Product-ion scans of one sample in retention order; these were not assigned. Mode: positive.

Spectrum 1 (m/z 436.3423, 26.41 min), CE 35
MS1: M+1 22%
279.0988 5
355.2307 20
372.3371 5
373.2149 7
391.1345 100
394.8652 9
417.7696 5
418.6867 6

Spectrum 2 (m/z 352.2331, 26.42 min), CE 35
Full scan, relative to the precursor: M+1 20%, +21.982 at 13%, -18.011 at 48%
113.0742 36
114.9159 10
120.9929 3
123.0957 13
139.1667 10
150.0946 2
170.8773 4
179.1651 26
183.1075 5
193.2077 4
199.0603 4
230.8805 5
237.2235 5
247.9283 6
254.8844 9
258.2465 4
269.8659 6
271.0056 13
280.2254 3
286.7464 3
288.2643 33
288.8929 100
292.9058 9
294.3502 5
307.1330 11
308.3535 2
309.0931 3
311.1321 33
312.0655 8
324.2540 6
329.0762 5
331.7277 9
333.9933 40
334.7194 3
336.9060 3

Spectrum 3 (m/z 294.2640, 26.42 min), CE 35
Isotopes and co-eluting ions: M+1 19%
101.0688 3
173.0617 4
230.9117 11
249.2556 100
251.2607 5
252.9557 4
253.8523 5
276.0955 11
277.1001 4
285.0398 4

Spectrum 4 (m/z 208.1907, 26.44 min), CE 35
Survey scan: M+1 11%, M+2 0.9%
89.1236 6
133.1539 14
138.0517 4
145.0456 11
147.1471 2
149.1145 4
151.1035 34
152.1478 2
161.0906 2
163.0638 6
165.1977 2
166.0781 2
167.0109 10
168.0076 3
179.1579 2
180.1744 4
181.1947 2
185.9818 3
187.0118 4
189.1841 7
190.1986 4
191.0264 34
193.0073 100
195.0609 2

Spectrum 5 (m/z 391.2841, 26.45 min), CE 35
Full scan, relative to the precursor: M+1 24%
149.0507 100
167.0486 20
259.9109 8
260.7502 12
279.0716 28
349.6853 3
373.1627 3

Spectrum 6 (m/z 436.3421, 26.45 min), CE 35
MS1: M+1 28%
278.7799 3
355.2498 15
357.0183 2
372.4299 5
373.2865 4
390.4065 21
391.0873 100
418.0670 10
419.0064 4

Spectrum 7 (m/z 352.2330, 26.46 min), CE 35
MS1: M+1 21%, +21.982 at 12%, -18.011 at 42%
109.1318 3
115.0769 7
118.9405 3
123.1461 27
124.9508 5
131.0641 15
137.1442 14
139.1316 4
141.0629 8
162.1909 3
181.1174 7
195.0586 2
230.2750 4
231.1431 3
234.2230 3
255.0557 6
259.1490 4
261.0349 10
273.3087 5
278.0973 11
278.9734 5
283.2088 6
288.2545 21
289.0188 100
293.2941 14
305.3266 3
306.8105 25
308.1799 10
311.2876 38
315.8966 3
319.3333 3
320.0122 6
333.7832 45
335.3047 4
337.0219 3
342.7708 9

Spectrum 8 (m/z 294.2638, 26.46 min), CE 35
123.0499 3
230.9194 11
249.0029 100
253.0102 5
276.1370 6
277.2012 3

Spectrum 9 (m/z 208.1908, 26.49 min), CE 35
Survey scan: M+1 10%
88.9127 6
90.0069 3
95.1314 3
110.9525 2
126.1644 7
133.9461 6
138.1173 28
146.0616 3
148.1682 6
149.1075 7
151.0707 11
152.1228 40
153.9478 4
159.1067 8
165.1286 2
167.0302 100
178.0788 7
181.1084 8
185.0594 14
190.2153 37
192.1141 70
193.1297 69
194.0126 8
199.0794 9
200.1549 8
205.8067 2

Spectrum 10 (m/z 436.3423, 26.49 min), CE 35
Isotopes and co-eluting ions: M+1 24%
355.2406 10
373.0946 5
390.9837 100
401.0121 2
418.2553 5
428.1725 2

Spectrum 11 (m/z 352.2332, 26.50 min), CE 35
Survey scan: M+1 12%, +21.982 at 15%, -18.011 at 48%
113.0531 15
123.1549 13
131.0913 22
141.1220 14
148.9821 2
159.1238 3
159.8475 3
177.2280 3
179.1550 12
196.9207 3
229.7892 6
231.0858 7
250.1378 3
270.8225 12
274.3394 4
277.7430 8
281.1425 4
288.2500 18
288.8648 100
292.9355 3
307.3609 24
309.1586 4
311.2880 35
316.1020 12
316.7807 5
324.2561 8
328.9997 8
334.0839 51
335.0115 5
336.0654 4

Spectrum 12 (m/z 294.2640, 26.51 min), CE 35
249.0941 100
257.9242 2
276.1566 10
285.1590 3

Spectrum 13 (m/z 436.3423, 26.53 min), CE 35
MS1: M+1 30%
355.1559 20
372.6849 5
373.2880 5
390.3743 12
391.1173 100
394.9755 4
417.8488 3
418.5023 4

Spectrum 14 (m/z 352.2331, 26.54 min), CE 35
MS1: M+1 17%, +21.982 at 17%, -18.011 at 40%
108.8715 5
111.0987 11
113.0990 35
118.9399 11
131.0851 21
135.1557 4
139.1355 7
141.1217 15
149.0778 7
151.1602 4
165.1818 12
171.1230 5
181.1025 5
217.1772 5
254.8537 9
258.2707 4
259.8427 4
270.9443 9
278.1027 15
279.1860 7
288.3533 52
289.0251 100
305.3287 6
306.2485 7
307.0342 37
309.6857 8
311.3492 26
316.2503 8
324.2044 5
327.6543 4
329.1460 23
333.7009 20
334.3836 80
335.0234 16
339.7180 6
343.1874 6

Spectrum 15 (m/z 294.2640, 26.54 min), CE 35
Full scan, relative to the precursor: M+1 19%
123.1324 4
230.7847 10
249.0648 100
253.8159 2
276.2057 9
277.1330 3

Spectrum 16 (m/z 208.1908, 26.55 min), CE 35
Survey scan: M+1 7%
61.9596 3
109.0270 3
109.9364 2
114.0606 4
118.0815 4
120.9280 4
124.1670 8
133.1063 8
133.9953 4
138.1543 67
138.8554 5
144.9867 8
146.1520 17
147.1047 4
151.1366 12
151.8753 19
162.1369 10
163.1926 11
164.1634 9
166.1494 3
167.0186 79
167.8853 9
177.1797 2
180.1659 62
181.0701 3
184.9608 26
190.1640 23
191.1172 33
192.0878 100
193.0474 34
194.0273 17
194.9539 4

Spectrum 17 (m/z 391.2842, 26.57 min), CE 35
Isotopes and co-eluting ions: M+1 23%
123.1148 2
149.0521 100
150.1313 5
166.9609 30
251.2968 2
259.2829 2
259.9811 4
260.7150 15
278.9897 44
279.9594 3
309.3197 6
327.0444 17
328.9239 5
345.0093 5
346.2326 3
347.2032 5
349.6562 2
372.0161 4
373.1581 6
374.0809 3

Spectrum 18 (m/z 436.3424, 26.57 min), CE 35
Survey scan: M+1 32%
355.2067 13
371.9909 2
372.9924 11
390.9357 100
395.0561 5
417.7395 5
418.4339 6

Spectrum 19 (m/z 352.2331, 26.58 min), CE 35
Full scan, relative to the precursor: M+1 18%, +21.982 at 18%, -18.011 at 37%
113.1262 36
117.1060 5
123.0918 17
131.0814 20
135.0227 4
141.0565 19
153.9427 4
155.2034 5
159.1478 3
171.0837 10
178.9780 13
181.0214 6
211.2007 4
217.1486 6
220.1038 4
230.2415 4
240.0167 4
249.2152 9
251.1983 7
254.9420 12
278.2521 15
279.0924 9
287.0420 4
288.3446 53
288.9725 89
305.1398 4
306.1701 16
306.9602 15
311.1412 100
316.0125 19
316.9813 16
323.7668 29
332.2452 3
334.1953 93
335.4073 15
343.2410 9

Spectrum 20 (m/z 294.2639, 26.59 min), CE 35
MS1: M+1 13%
213.1644 2
230.8283 11
249.0378 100
249.9921 3
252.7259 4
253.9340 4
276.1246 6

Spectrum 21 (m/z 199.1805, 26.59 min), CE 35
100.0049 23
117.0803 6
127.0618 6
157.9587 100
171.0349 3
181.1601 23

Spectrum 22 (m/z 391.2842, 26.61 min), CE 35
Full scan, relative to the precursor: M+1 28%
123.0638 2
148.9974 100
150.1623 5
167.0946 22
278.9183 35
280.0428 4
308.9599 5
327.1900 7
344.4209 2
345.1799 5
346.9863 4
349.0949 2
349.9005 5
355.1802 2
371.9447 5
373.0233 5
374.1854 2

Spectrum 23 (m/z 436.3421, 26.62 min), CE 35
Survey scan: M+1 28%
355.2425 9
373.0177 8
376.8053 3
390.9542 100
412.9476 3
418.1907 4

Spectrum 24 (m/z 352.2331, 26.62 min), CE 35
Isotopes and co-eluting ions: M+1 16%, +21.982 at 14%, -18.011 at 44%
101.0713 3
111.1118 14
113.0904 22
124.9946 13
140.9785 4
153.0433 2
155.1521 3
179.0754 17
180.8276 4
185.9357 3
201.1417 4
213.7528 8
215.0139 4
219.0139 3
229.8491 4
268.1478 5
270.9953 28
272.2516 3
276.0470 2
277.0433 3
278.2764 10
280.1459 3
282.0891 5
288.1921 47
288.9103 100
292.1669 5
306.1635 19
307.0430 24
307.9979 12
309.7065 7
311.0647 86
311.6789 3
316.3736 5
322.6707 2
325.0804 9
334.0195 97

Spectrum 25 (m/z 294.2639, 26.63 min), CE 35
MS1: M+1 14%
123.1013 3
173.1625 2
231.0191 13
249.0374 100
253.1040 4
254.0140 3
276.1091 9
277.0361 4
284.7651 2

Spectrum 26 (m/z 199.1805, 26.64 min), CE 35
100.0540 35
117.1343 7
127.0427 6
139.1075 4
153.0098 3
155.0226 2
158.0015 100
171.0780 6
181.1444 22
184.1700 2

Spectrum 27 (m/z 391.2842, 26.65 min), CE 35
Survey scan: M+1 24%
149.0206 100
150.0754 5
167.0253 23
260.1138 12
260.8550 11
279.1057 35
280.0695 4
297.8206 3
309.1616 8
327.1272 9
344.9049 8
346.0995 4
346.9642 5
349.1282 4
349.9951 2
372.0333 6
373.0645 7
374.1682 4

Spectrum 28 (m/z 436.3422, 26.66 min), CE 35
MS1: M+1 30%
297.0484 2
337.3391 2
355.0440 10
371.8511 4
373.0373 9
387.1822 2
390.2652 18
391.1117 100
406.6512 2
417.7026 7
418.3107 2

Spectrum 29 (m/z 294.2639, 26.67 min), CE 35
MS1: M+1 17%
101.0602 2
231.0779 7
249.1313 100
270.7630 3
276.0827 16
276.9522 6

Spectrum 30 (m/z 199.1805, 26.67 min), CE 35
74.0529 77
100.0990 28
117.0792 8
153.0978 3
156.9018 3
158.0029 100
181.0535 15

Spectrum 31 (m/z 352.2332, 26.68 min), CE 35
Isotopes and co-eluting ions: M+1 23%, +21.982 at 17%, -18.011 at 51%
100.9999 7
111.1167 13
113.0029 34
115.1096 14
125.0554 7
131.1708 38
139.1655 6
140.8667 9
155.1675 10
172.8355 13
179.1437 31
181.1290 8
201.8359 8
213.0405 7
244.9595 5
255.0905 5
270.9910 12
279.9287 7
282.8651 6
292.8910 9
306.0930 10
306.9902 69
307.8069 18
309.2198 7
311.0588 80
315.6571 8
317.0235 12
326.8508 10
328.7498 7
330.7928 5
332.1532 15
334.1051 100
335.1300 14
336.0012 9
337.2737 10
340.0957 8

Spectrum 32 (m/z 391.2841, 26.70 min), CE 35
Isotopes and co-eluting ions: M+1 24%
149.0475 100
149.9777 3
167.0685 23
279.0201 37
280.0219 3
297.9904 2
299.1212 4
309.1839 4
326.2719 2
327.1462 14
328.9315 6
344.7487 5
345.7178 2
346.9787 6
349.9371 3
355.0303 2
371.9394 6
373.1723 10
374.1833 4

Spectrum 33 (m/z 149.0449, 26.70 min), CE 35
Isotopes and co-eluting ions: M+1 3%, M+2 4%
107.1998 3
121.0788 3
133.0085 100

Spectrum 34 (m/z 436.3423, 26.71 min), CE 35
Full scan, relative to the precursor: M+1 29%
279.2168 4
354.6552 6
373.0476 11
391.0315 100
392.0036 3
394.7171 5
418.1096 4

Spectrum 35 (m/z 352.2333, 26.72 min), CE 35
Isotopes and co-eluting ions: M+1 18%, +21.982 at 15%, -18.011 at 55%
101.0801 6
111.0574 21
113.1227 27
123.0873 38
131.0018 21
137.0403 17
139.0702 6
141.0137 5
155.1503 13
158.0336 5
167.2079 4
170.1716 5
177.0806 7
179.0703 12
180.9318 5
213.8207 6
250.0804 6
255.0723 12
266.2650 8
282.1112 12
286.8897 8
288.3243 36
289.0756 100
290.1397 4
299.2922 9
306.3341 48
307.0495 16
307.8318 19
311.1712 75
311.9537 5
316.0104 10
328.9763 7
334.0399 50
334.9243 14
336.2214 4
337.1138 22

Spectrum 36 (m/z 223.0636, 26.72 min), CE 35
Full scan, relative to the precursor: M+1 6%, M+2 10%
184.0886 5
207.1240 3
209.0726 100
211.1153 11

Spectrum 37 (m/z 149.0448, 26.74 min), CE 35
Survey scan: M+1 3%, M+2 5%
104.0532 3
106.0483 2
107.0498 2
108.9697 11
122.0967 3
129.8487 4
133.0248 100
134.1065 14

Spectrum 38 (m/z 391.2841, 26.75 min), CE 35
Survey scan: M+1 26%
149.0840 100
167.0524 19
259.7534 3
278.8924 31
327.9909 2
346.1186 3
349.7840 4
355.0303 2
373.0007 9

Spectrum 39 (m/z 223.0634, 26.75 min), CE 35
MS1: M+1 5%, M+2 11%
184.0362 3
207.1515 3
209.0248 100
211.0001 12

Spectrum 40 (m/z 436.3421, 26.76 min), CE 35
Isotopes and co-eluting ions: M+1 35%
169.0227 2
265.2310 4
355.0519 13
372.9980 13
390.3730 13
391.1109 100
412.7453 2
418.1736 5

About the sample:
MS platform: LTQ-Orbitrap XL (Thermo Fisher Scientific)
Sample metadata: blank injection
Study: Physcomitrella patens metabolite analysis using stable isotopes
